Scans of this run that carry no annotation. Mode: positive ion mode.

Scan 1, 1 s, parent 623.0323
540.006 100
623.031 89
477.990 39
558.017 30
475.996 22
393.969 22
455.986 19
415.973 14
541.010 13
413.976 12

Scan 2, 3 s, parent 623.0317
623.030 100
540.006 90
477.989 41
558.015 33
475.996 23
393.970 22
455.986 17
413.977 14
415.972 12
541.006 11

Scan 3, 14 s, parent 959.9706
226.952 100
430.912 34
362.930 32
242.926 32
158.966 30
498.910 14
446.884 11
378.899 10
174.939 10
498.881 10

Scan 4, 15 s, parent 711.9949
226.951 100
242.928 55
232.894 29
158.967 24
216.921 22
305.966 20
169.983 16
174.938 15
234.894 14
420.896 12

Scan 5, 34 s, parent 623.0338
540.006 100
623.032 88
477.987 41
558.017 39
393.965 28
455.988 24
475.982 18
413.976 18
415.971 15
541.000 13

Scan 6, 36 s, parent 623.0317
623.036 100
540.005 98
477.991 47
558.015 35
393.969 29
475.994 21
455.988 20
413.979 20
541.006 15
289.944 13

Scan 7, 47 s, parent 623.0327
540.005 100
623.031 83
477.988 39
558.018 33
475.994 23
393.970 22
455.987 19
413.975 15
415.971 14
331.954 13

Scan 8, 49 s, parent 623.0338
540.006 100
623.032 87
477.989 40
558.018 28
393.968 27
475.993 22
455.987 18
413.974 16
331.955 16
415.968 13

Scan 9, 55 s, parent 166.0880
120.083 100
103.056 60
95.063 31
121.088 16
104.057 8
122.065 7
119.068 6
118.066 6
103.026 6
147.049 5

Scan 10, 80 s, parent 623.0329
540.007 100
623.031 89
477.989 39
558.019 35
475.993 26
393.969 24
455.988 23
413.976 17
331.954 15
415.970 15

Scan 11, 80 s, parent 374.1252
145.103 100
175.115 47
231.104 43
203.105 37
189.090 28
143.086 22
187.111 20
159.117 18
157.098 17
312.121 15

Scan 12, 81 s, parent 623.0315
540.005 100
623.032 93
477.990 41
558.017 36
475.992 24
393.971 24
455.986 22
413.977 16
541.007 15
415.971 14

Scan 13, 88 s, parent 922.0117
922.010 100
791.017 4
502.115 3
390.059 3
299.099 3
623.018 3

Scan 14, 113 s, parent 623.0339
540.003 100
623.032 92
558.018 36
477.990 36
475.994 26
393.971 23
455.987 20
415.971 14
413.973 14
331.954 12

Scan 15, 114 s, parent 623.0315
540.006 100
623.033 89
477.988 41
558.019 34
475.994 23
393.970 21
455.989 20
413.980 15
415.972 14
541.008 13

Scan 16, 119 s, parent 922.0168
922.012 100
789.995 5
791.023 3
677.947 3
341.922 2
287.115 2
191.070 2
789.944 2
239.102 2
634.009 2

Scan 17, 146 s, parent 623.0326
540.006 100
623.032 87
477.988 38
558.019 31
393.969 26
475.995 23
455.991 22
413.977 17
415.972 17
331.952 15

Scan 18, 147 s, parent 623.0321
540.007 100
623.032 82
477.990 39
558.018 30
393.972 26
475.994 23
455.988 21
415.972 16
413.981 16
541.005 12

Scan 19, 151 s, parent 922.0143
922.019 100
301.070 34
301.035 7
322.088 6
302.076 5
466.173 5
677.982 4
789.983 4
561.119 3
226.008 3

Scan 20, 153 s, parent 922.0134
922.013 100
301.071 38
302.080 5
596.018 4
336.039 3
226.037 3
235.067 3
300.945 3
631.263 3
424.087 3

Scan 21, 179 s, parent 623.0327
540.005 100
623.032 87
477.988 36
558.018 32
393.971 24
475.996 23
455.986 20
413.977 15
415.972 14
331.955 12

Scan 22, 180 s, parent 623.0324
540.006 100
623.031 83
477.989 38
558.017 36
393.972 24
475.995 24
455.987 20
413.976 16
415.970 14
331.954 13

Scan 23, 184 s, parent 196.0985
108.084 100
136.075 38
137.086 24
196.096 16
135.047 14
138.093 13
107.056 11
108.052 8
122.065 7
149.115 7

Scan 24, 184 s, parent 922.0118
922.011 100
199.018 5
558.207 3
622.035 3
144.072 3
407.148 3
515.129 3
466.247 3
208.046 3
368.099 3

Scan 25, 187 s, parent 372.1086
148.005 100
312.050 85
187.037 44
186.053 13
163.115 13
314.054 11
137.059 9
247.094 8
150.001 8
208.094 7

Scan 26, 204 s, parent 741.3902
741.386 100
175.122 37
147.114 22
130.093 13
257.134 10
179.091 9
196.092 9
515.095 6
310.198 6
564.181 6

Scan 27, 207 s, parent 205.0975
146.063 100
118.068 73
144.081 59
143.073 45
132.081 40
147.061 26
170.066 23
117.067 22
159.093 19
142.064 16

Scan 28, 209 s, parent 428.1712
148.005 100
272.054 11
285.151 11
329.215 7
392.146 6
227.147 6
251.162 5
189.133 4
303.155 4
140.074 4

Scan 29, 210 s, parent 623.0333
540.008 100
623.031 95
477.988 41
558.017 33
393.970 21
475.995 20
455.989 18
413.977 14
415.970 13
541.004 12

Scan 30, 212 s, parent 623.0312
540.007 100
623.034 94
477.989 42
558.018 35
475.993 23
393.970 23
455.986 21
415.971 14
331.953 13
413.976 13

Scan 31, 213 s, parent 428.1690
148.006 100
272.055 18
251.164 12
305.176 12
303.145 8
144.088 8
133.100 8
241.125 7
165.087 6
392.155 6

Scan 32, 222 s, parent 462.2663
126.024 100
337.251 92
208.067 66
462.262 61
227.144 60
209.134 55
199.150 45
227.179 45
213.163 43
185.136 39

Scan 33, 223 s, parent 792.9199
462.266 100
480.276 32
463.269 30
337.251 18
498.287 15
500.214 13
481.279 10
464.268 9
554.246 7
499.291 5

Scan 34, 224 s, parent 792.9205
462.266 100
463.268 30
480.277 29
337.251 19
500.212 15
498.287 13
481.280 10
464.271 9
554.247 8
518.225 6

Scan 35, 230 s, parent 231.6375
126.022 100
213.165 39
143.086 33
145.103 21
159.119 21
131.082 20
225.163 19
105.076 18
157.101 17
223.148 16

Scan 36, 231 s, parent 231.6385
126.025 100
131.088 22
201.165 18
157.100 18
108.017 17
199.149 15
105.073 15
169.100 14
143.087 14
133.104 10

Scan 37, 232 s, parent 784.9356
462.266 100
538.280 85
480.276 36
463.272 30
539.285 23
498.287 22
337.251 18
520.268 17
481.279 13
413.264 11

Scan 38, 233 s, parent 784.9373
462.266 100
538.281 78
480.276 39
463.272 28
539.283 23
498.288 23
520.268 22
337.252 18
481.286 9
464.266 9

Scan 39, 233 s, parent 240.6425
126.023 100
108.013 22
199.150 19
145.101 16
213.164 16
157.103 14
159.119 14
171.119 14
237.163 13
197.133 13

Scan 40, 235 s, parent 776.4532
462.266 100
480.276 42
463.269 31
498.287 26
337.251 16
481.279 13
516.297 10
464.267 10
499.290 9
338.255 4

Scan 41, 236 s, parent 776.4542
462.266 100
480.276 42
463.269 30
498.286 27
337.251 16
481.279 13
516.297 10
464.267 9
499.290 9
338.255 4

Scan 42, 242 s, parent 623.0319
540.006 100
623.032 92
477.989 38
558.018 34
475.991 26
393.970 25
455.988 20
413.976 16
331.954 15
415.972 14

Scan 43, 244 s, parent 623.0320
540.006 100
623.032 92
477.991 40
558.017 33
393.969 23
475.993 22
455.987 21
413.975 15
415.970 14
331.954 13

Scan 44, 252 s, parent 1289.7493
464.280 100
498.289 80
482.288 66
480.275 48
462.264 45
500.303 43
516.291 39
465.280 37
999.617 32
483.295 28

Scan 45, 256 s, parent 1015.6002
462.266 100
464.281 68
480.276 44
463.270 30
498.288 25
465.283 21
337.251 14
481.282 13
522.287 12
482.289 11

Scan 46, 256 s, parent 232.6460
126.024 100
161.133 25
159.119 21
145.103 20
105.073 19
147.118 19
108.015 17
133.101 15
201.166 14
107.089 13

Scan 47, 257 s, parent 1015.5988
462.266 100
464.280 70
480.275 40
463.269 31
498.287 24
465.284 22
522.287 14
482.288 14
337.252 13
481.280 11

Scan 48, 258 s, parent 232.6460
126.024 100
161.135 22
147.117 17
159.117 16
108.014 13
145.102 13
173.133 13
135.118 12
107.089 12
105.072 11

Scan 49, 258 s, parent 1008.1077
464.281 100
522.285 42
482.290 41
465.285 34
498.287 20
462.266 19
500.301 19
480.276 16
466.284 16
483.297 15

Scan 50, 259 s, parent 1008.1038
464.281 100
482.291 43
522.284 43
465.286 34
462.266 20
498.287 19
480.276 17
500.302 17
466.284 14
483.295 13

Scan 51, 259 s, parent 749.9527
464.281 100
465.285 31
482.294 13
466.283 10
483.297 4
339.267 4
500.304 3
201.165 2
208.065 2
467.285 2

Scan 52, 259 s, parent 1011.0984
464.282 100
522.285 46
482.292 44
462.266 36
465.284 34
498.287 32
480.278 31
516.301 17
500.300 16
523.290 15

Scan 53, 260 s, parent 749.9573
464.281 100
465.285 30
482.292 12
466.284 9
339.267 4
483.296 3
500.308 2
208.066 2
126.024 2
467.277 2

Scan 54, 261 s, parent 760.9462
464.281 100
522.285 44
465.285 36
462.268 21
504.274 16
486.260 15
482.290 15
523.289 12
466.281 9
480.279 6

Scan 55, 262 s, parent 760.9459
464.282 100
522.284 41
465.284 27
504.274 18
486.264 18
462.266 17
523.289 12
482.290 11
466.281 10
480.277 6

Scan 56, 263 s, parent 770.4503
464.282 100
465.286 33
502.231 12
339.268 11
201.163 8
466.280 7
208.064 7
215.180 6
126.024 5
522.282 5

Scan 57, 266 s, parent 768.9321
464.282 100
465.284 27
522.287 16
466.284 10
502.232 6
462.268 6
482.287 6
504.275 5
201.165 5
486.267 4

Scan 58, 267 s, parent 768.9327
464.282 100
465.283 31
522.284 14
466.277 8
502.237 8
339.268 6
482.282 6
504.280 6
462.274 6
486.268 6

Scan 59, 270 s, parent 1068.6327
464.282 100
465.285 28
482.292 13
466.287 8
483.299 4
339.268 3
500.300 2
467.286 2
637.351 2
201.165 2

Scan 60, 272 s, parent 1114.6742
464.283 100
385.310 79
403.319 76
386.312 28
465.289 27
404.325 26
482.291 18
561.341 14
367.296 14
439.347 13

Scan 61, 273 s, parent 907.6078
354.278 100
372.288 72
464.281 48
408.309 45
355.280 27
337.252 23
390.298 23
373.291 17
465.284 14
409.312 13

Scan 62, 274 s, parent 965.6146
464.279 100
522.284 58
412.283 55
354.280 42
430.298 37
465.285 36
372.289 30
482.289 21
523.286 21
408.313 20

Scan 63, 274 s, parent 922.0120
462.266 100
922.012 97
354.280 64
480.277 61
372.286 41
463.270 38
337.254 35
464.282 32
408.307 23
355.277 20

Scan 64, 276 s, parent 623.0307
623.032 100
540.005 99
477.989 43
558.015 32
475.994 26
393.969 26
455.988 24
413.977 17
415.972 14
541.007 13

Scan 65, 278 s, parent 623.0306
623.033 100
540.006 97
477.990 41
558.016 33
475.992 23
393.971 19
455.989 16
413.976 14
415.971 14
541.009 12

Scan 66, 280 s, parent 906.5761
464.281 100
465.285 28
482.292 11
466.285 9
354.281 9
372.289 6
408.308 4
339.265 3
483.293 3
337.251 2

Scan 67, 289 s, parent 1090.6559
504.312 100
522.323 64
505.315 32
540.333 30
523.328 22
558.344 14
506.315 11
502.298 10
541.337 9
524.325 7

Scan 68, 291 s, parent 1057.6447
504.311 100
522.323 62
505.315 34
523.325 22
540.333 16
506.310 12
558.347 7
502.300 7
379.298 7
541.344 6

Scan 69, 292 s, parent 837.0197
504.313 100
522.324 64
505.315 34
540.332 23
523.327 19
506.314 11
558.344 9
541.341 7
524.328 7
379.300 6

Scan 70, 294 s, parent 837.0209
504.312 100
522.323 64
505.318 32
523.327 19
540.333 19
506.313 10
558.346 8
541.336 7
379.299 6
580.325 6

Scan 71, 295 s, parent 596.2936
596.294 100
578.283 13
594.272 12
579.284 3
255.210 3
580.271 3
187.151 2
365.273 2
184.079 2
147.121 2

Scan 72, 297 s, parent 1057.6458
504.310 100
522.324 57
505.315 41
523.324 20
502.297 14
540.329 13
506.317 10
580.316 8
558.340 7
541.341 5

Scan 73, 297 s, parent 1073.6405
522.323 100
504.313 86
540.334 54
558.345 45
505.322 33
580.327 33
523.326 30
541.337 24
464.280 21
538.320 17

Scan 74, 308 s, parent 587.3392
411.307 100
412.308 28
184.072 18
356.291 10
411.216 6
587.346 3
339.273 3
104.110 3
321.259 3
415.289 3

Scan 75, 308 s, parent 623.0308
540.005 100
623.029 99
477.989 42
558.013 29
395.294 25
393.970 23
475.990 22
455.987 20
397.312 18
413.976 12

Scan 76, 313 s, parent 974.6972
425.303 100
443.314 93
407.294 76
496.360 70
444.318 34
426.306 31
497.364 24
464.280 24
479.334 20
461.321 20

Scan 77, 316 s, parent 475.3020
475.302 100
472.340 44
425.303 22
473.340 20
159.117 8
253.198 7
473.284 7
184.078 7
353.233 5
239.183 4

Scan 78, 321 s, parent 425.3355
285.240 100
130.051 43
131.087 25
129.068 20
254.248 19
199.151 18
147.077 17
286.244 17
213.164 13
111.046 12

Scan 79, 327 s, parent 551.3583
241.130 100
551.359 61
170.095 58
197.140 26
224.104 18
109.079 14
242.132 11
126.106 11
153.069 10
180.116 8

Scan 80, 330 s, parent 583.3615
199.022 100
583.364 37
184.076 31
200.031 11
104.111 11
163.003 10
181.006 9
148.010 9
199.996 8
353.316 8

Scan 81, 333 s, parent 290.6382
184.074 100
216.979 39
104.108 29
228.979 22
240.098 19
149.014 19
167.022 14
125.002 12
246.990 12
190.966 12

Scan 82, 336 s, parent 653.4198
505.344 100
149.077 90
523.353 54
506.353 43
487.323 43
410.304 39
635.398 37
184.075 32
617.391 22
428.304 20

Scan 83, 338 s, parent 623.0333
540.008 100
623.031 89
477.988 43
558.013 34
393.965 22
475.992 22
455.984 18
415.973 17
413.974 13
165.096 11

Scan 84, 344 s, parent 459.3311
457.326 100
159.031 6
141.022 3
111.117 3
97.105 3
177.039 2
184.072 2
109.103 2
113.025 2
125.132 1

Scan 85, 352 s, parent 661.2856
313.152 100
314.157 25
661.284 17
255.112 14
457.194 12
315.137 10
455.174 10
190.084 8
341.147 8
427.187 7

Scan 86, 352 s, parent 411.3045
411.304 100
184.077 22
409.316 14
227.181 12
213.165 10
187.149 9
311.253 9
171.118 8
253.194 8
140.069 8

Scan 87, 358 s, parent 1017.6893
184.074 100
496.338 48
522.354 31
497.341 14
104.109 8
523.349 8
518.319 8
544.332 7
185.077 5
459.248 5

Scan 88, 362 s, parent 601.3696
199.024 100
184.073 44
601.368 40
165.093 37
163.003 15
185.078 13
200.025 10
429.315 9
189.169 7
159.113 7

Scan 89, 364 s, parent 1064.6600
544.334 100
543.313 43
485.263 30
545.338 29
104.110 21
522.354 10
367.279 8
486.270 8
546.346 6
523.355 4

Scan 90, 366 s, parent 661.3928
485.360 100
486.367 34
184.075 19
487.369 5
661.384 4
485.233 4
321.267 3
484.355 2
199.024 2
166.096 2

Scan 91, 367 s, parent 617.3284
441.295 100
442.299 28
617.328 22
443.303 4

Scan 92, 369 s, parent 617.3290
441.295 100
442.299 28
617.327 18
443.302 5
184.074 1

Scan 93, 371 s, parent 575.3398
399.306 100
184.075 32
400.308 23
575.336 5
185.076 4
401.319 4
104.110 3
457.263 3
131.089 2
97.068 2

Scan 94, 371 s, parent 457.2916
457.289 100
184.074 49
213.168 9
145.108 9
455.315 9
117.070 9
183.122 7
215.150 7
281.288 6
455.275 6

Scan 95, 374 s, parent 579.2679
195.005 100
184.077 57
176.991 56
560.478 35
579.263 31
269.039 23
487.226 20
561.477 17
425.255 16
544.449 12

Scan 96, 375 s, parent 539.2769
184.075 100
537.342 18
185.078 12
104.109 12
537.302 11
155.015 10
125.005 9
148.001 7
367.290 6
135.118 6

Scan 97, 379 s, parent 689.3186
313.154 100
341.184 56
184.074 46
689.320 26
255.113 19
483.198 17
314.157 16
342.181 14
190.088 13
315.133 13

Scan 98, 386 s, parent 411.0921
411.092 100
227.041 10
225.050 5
184.074 5
228.033 4
215.181 3
161.135 3
135.120 3
301.064 3
147.080 2

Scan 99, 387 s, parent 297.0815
283.031 100
266.998 49
225.043 30
284.029 21
285.024 18
281.050 16
267.996 14
265.020 13
268.995 7
247.016 5

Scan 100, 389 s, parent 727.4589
727.460 100
184.073 14
309.230 2
589.558 1
549.364 1
310.242 1
375.242 1
185.078 1
724.323 1
365.259 1

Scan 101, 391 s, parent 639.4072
639.406 100
165.092 27
184.073 11
445.364 7
205.122 5
141.021 5
427.356 3
166.094 3
355.278 3
177.095 2

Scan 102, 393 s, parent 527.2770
184.074 100
142.939 50
341.301 46
185.075 14
155.010 14
104.111 12
342.309 11
510.411 7
354.291 6
228.090 5

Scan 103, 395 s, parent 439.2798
439.279 100
184.075 12
363.171 10
345.178 6
155.009 4
419.219 4
247.207 4
436.328 4
105.078 3
209.127 3

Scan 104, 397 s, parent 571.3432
395.311 100
396.314 27
571.343 19
184.073 9
142.941 8
513.292 4
397.321 4
104.108 2
514.288 1

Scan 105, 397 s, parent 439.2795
439.280 100
184.074 38
117.072 15
159.084 11
126.029 9
147.116 9
345.171 9
121.109 8
141.020 8
199.138 8

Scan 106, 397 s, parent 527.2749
142.939 100
184.076 88
341.302 29
185.075 15
525.374 11
104.112 10
342.303 7
142.908 7
354.310 6
173.018 5

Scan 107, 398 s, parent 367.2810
367.277 100
255.215 24
161.134 20
147.117 20
145.101 19
159.118 16
327.079 15
201.165 14
95.086 13
227.183 11

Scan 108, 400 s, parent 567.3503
391.317 100
565.365 54
184.074 52
142.940 44
567.350 36
395.311 23
392.319 22
104.112 7
393.323 5
185.072 5

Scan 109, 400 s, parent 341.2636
341.261 100
187.111 11
324.370 10
95.089 8
145.106 8
109.102 7
163.184 6
171.119 6
135.118 6
232.135 6

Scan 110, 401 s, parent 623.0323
540.007 100
623.033 91
477.985 46
165.092 39
558.015 33
184.075 30
455.989 23
393.970 23
475.991 20
413.979 18

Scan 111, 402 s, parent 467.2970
199.022 100
184.076 48
163.006 23
126.024 9
465.313 9
140.068 9
125.009 8
311.300 8
464.288 8
184.045 7

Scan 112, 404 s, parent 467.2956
199.021 100
184.079 42
467.302 27
163.003 18
181.012 18
157.015 15
133.105 12
147.110 11
132.089 10
169.030 8

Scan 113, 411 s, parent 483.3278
217.032 100
199.022 45
163.003 12
157.012 7
218.034 7
184.074 5
483.332 5
200.027 4
181.005 3
232.997 2

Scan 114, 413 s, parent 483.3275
217.032 100
199.022 53
163.002 10
184.075 9
157.013 8
200.026 7
218.036 6
181.014 5
483.327 5
164.005 3

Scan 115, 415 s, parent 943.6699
483.327 100
217.032 98
199.021 91
484.328 26
184.074 21
481.309 9
218.035 7
200.027 6
307.298 6
163.002 5

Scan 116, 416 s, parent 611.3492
165.093 100
611.344 66
166.096 39
184.075 9
481.284 6
167.099 6
137.103 5
609.352 5
432.387 5
141.023 4

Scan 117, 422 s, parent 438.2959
438.297 100
154.085 34
159.122 19
197.133 18
183.113 17
364.197 16
339.285 16
184.074 16
193.162 14
142.020 14

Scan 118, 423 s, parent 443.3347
159.030 100
441.294 55
177.039 33
443.333 21
184.075 20
125.023 17
161.044 12
97.032 9
97.102 7
188.071 7

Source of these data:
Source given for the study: animalia
Acquired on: maXis
Preparation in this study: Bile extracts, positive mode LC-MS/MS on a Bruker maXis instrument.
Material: bile
Method: positive mode LC-MS/MS, maXis
Project: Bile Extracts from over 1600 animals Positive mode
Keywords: Bile Acids, Animals, Bile Salts
Repository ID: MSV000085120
